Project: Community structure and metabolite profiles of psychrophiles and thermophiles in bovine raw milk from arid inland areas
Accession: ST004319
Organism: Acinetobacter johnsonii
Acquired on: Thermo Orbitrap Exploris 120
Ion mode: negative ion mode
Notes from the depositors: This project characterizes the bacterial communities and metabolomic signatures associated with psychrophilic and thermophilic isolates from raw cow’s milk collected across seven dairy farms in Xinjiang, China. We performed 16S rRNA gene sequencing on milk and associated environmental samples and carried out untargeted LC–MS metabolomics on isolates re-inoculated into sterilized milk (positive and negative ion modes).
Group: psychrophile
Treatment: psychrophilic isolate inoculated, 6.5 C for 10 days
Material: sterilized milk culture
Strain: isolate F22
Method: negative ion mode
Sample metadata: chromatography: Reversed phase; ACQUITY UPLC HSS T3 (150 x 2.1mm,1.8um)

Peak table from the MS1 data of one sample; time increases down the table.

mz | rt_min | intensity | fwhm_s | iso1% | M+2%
268.8693 | 0.01 | 1.5e4 | 2 | - | -
218.9507 | 0.02 | 1.1e4 | 3 | - | -
144.9162 | 0.04 | 1.2e4 | 11 | - | -
129.0561 | 0.05 | 1.3e5 | 2 | - | -
102.9572 | 0.06 | 1.1e4 | 6 | - | -
112.9860 | 0.06 | 1.5e5 | 7 | - | -
194.8879 | 0.07 | 1.7e4 | 6 | - | -
260.9717 | 0.08 | 1.0e4 | 3 | - | -
130.9990 | 0.09 | 1.3e4 | 7 | - | -
326.9093 | 0.09 | 1.0e4 | 9 | - | -
166.0152 | 0.09 | 1.0e4 | 7 | - | -
268.8694 | 0.10 | 1.1e4 | 7 | - | -
191.0509 | 0.10 | 1.1e4 | 5 | - | -
388.8825 | 0.10 | 1.1e4 | 5 | - | -
161.0503 | 0.10 | 9.8e3 | 5 | - | -
111.0204 | 0.10 | 7.7e4 | 22 | - | -
167.0354 | 0.10 | 1.1e4 | 3 | - | -
173.0357 | 0.11 | 1.6e4 | 2 | - | -
237.8641 | 0.11 | 1.0e4 | 6 | - | -
163.0406 | 0.11 | 9.9e3 | 12 | - | -
296.8300 | 0.12 | 1.4e4 | 34 | - | -
154.9991 | 0.12 | 1.1e4 | 4 | - | -
129.0561 | 0.12 | 1.4e5 | 5 | - | -
183.0304 | 0.12 | 1.0e4 | 12 | - | -
225.0049 | 0.13 | 1.3e4 | 3 | - | -
191.0507 | 0.14 | 9.8e3 | 5 | - | -
395.7658 | 0.14 | 1.2e4 | 9 | - | -
183.1032 | 0.15 | 1.0e4 | 9 | - | -
236.8779 | 0.15 | 1.0e4 | 6 | - | -
310.8559 | 0.15 | 9.6e3 | 2 | - | -
173.0359 | 0.15 | 1.7e4 | 2 | - | -
205.0358 | 0.15 | 1.5e4 | 10 | - | -
201.1136 | 0.15 | 1.2e4 | 6 | - | -
118.9273 | 0.16 | 1.0e5 | 13 | - | -
466.9747 | 0.16 | 1.1e4 | 2 | - | -
164.0358 | 0.16 | 1.1e4 | 5 | - | -
129.0561 | 0.17 | 1.3e5 | 2 | - | -
194.8879 | 0.17 | 2.0e4 | 4 | - | -
471.8925 | 0.17 | 1.3e4 | 16 | - | -
117.0561 | 0.17 | 9.7e3 | 5 | - | -
194.9248 | 0.18 | 2.1e4 | 39 | - | -
376.8877 | 0.18 | 1.0e4 | 10 | - | -
343.7988 | 0.18 | 1.5e4 | 9 | - | -
130.9991 | 0.18 | 1.1e4 | 3 | - | -
167.0353 | 0.19 | 1.0e4 | 8 | - | -
448.8473 | 0.19 | 9.7e3 | 2 | - | -
232.0468 | 0.19 | 1.2e4 | 8 | - | -
155.9474 | 0.19 | 1.1e4 | 5 | - | -
129.0561 | 0.20 | 1.3e5 | 3 | - | -
173.0559 | 0.20 | 1.8e4 | 4 | - | -
219.0518 | 0.20 | 1.8e4 | 36 | - | -
235.8725 | 0.20 | 1.2e4 | 13 | - | -
212.1044 | 0.20 | 9.8e3 | 4 | - | -
258.9218 | 0.20 | 9.7e3 | 7 | - | -
188.0568 | 0.21 | 1.2e4 | 23 | - | -
124.9884 | 0.21 | 9.6e3 | 3 | - | -
195.8946 | 0.21 | 1.5e4 | 20 | - | -
191.0507 | 0.22 | 1.1e4 | 1 | - | -
350.8476 | 0.22 | 1.0e4 | 4 | - | -
186.0778 | 0.22 | 1.0e4 | 2 | - | -
369.1598 | 0.22 | 1.0e4 | 3 | - | -
447.8494 | 0.22 | 1.3e4 | 29 | - | -
178.9493 | 0.22 | 1.1e4 | 4 | - | -
173.0556 | 0.23 | 1.8e4 | 4 | - | -
292.8376 | 0.23 | 1.7e4 | 18 | - | -
210.9719 | 0.23 | 1.3e4 | 15 | - | -
145.0987 | 0.23 | 1.1e4 | 1 | - | -
114.9345 | 0.23 | 1.7e5 | 24 | - | -
468.8597 | 0.23 | 1.1e4 | 18 | - | -
256.2369 | 0.23 | 1.0e4 | 2 | - | -
374.8872 | 0.23 | 9.7e3 | 3 | - | -
394.7652 | 0.24 | 3.7e4 | 25 | - | -
425.9903 | 0.24 | 1.2e4 | 12 | - | -
524.8275 | 0.24 | 1.9e4 | 19 | - | -
410.8281 | 0.24 | 1.1e4 | 4 | - | -
242.9792 | 0.24 | 1.0e4 | 7 | - | -
319.8483 | 0.25 | 1.2e4 | 5 | - | -
394.8847 | 0.25 | 1.1e4 | 11 | - | -
151.0616 | 0.25 | 1.1e4 | 4 | - | -
219.9633 | 0.25 | 1.5e4 | 18 | - | -
226.0658 | 0.25 | 1.1e4 | 2 | - | -
192.9293 | 0.25 | 9.7e3 | 5 | - | -
129.0561 | 0.26 | 1.4e5 | 3 | - | -
396.7636 | 0.26 | 3.0e4 | 22 | - | -
467.8607 | 0.26 | 1.2e4 | 9 | - | -
154.9661 | 0.27 | 1.2e4 | 10 | - | -
350.8476 | 0.27 | 1.2e4 | 5 | - | -
157.0147 | 0.27 | 9.7e3 | 10 | - | -
173.0559 | 0.27 | 2.1e4 | 6 | - | -
272.9035 | 0.27 | 1.3e4 | 5 | - | -
191.0504 | 0.27 | 1.2e4 | 6 | - | -
408.9257 | 0.27 | 1.1e4 | 2 | - | -
314.8594 | 0.27 | 1.0e4 | 2 | - | -
142.9990 | 0.27 | 9.7e3 | 2 | - | -
399.7639 | 0.28 | 3.8e4 | 32 | - | -
198.9017 | 0.28 | 1.6e4 | 7 | - | -
424.9122 | 0.28 | 1.0e4 | 1 | - | -
194.8879 | 0.28 | 2.0e4 | 5 | - | -
430.8372 | 0.28 | 1.7e4 | 6 | - | -
178.9033 | 0.28 | 9.9e3 | 4 | - | -
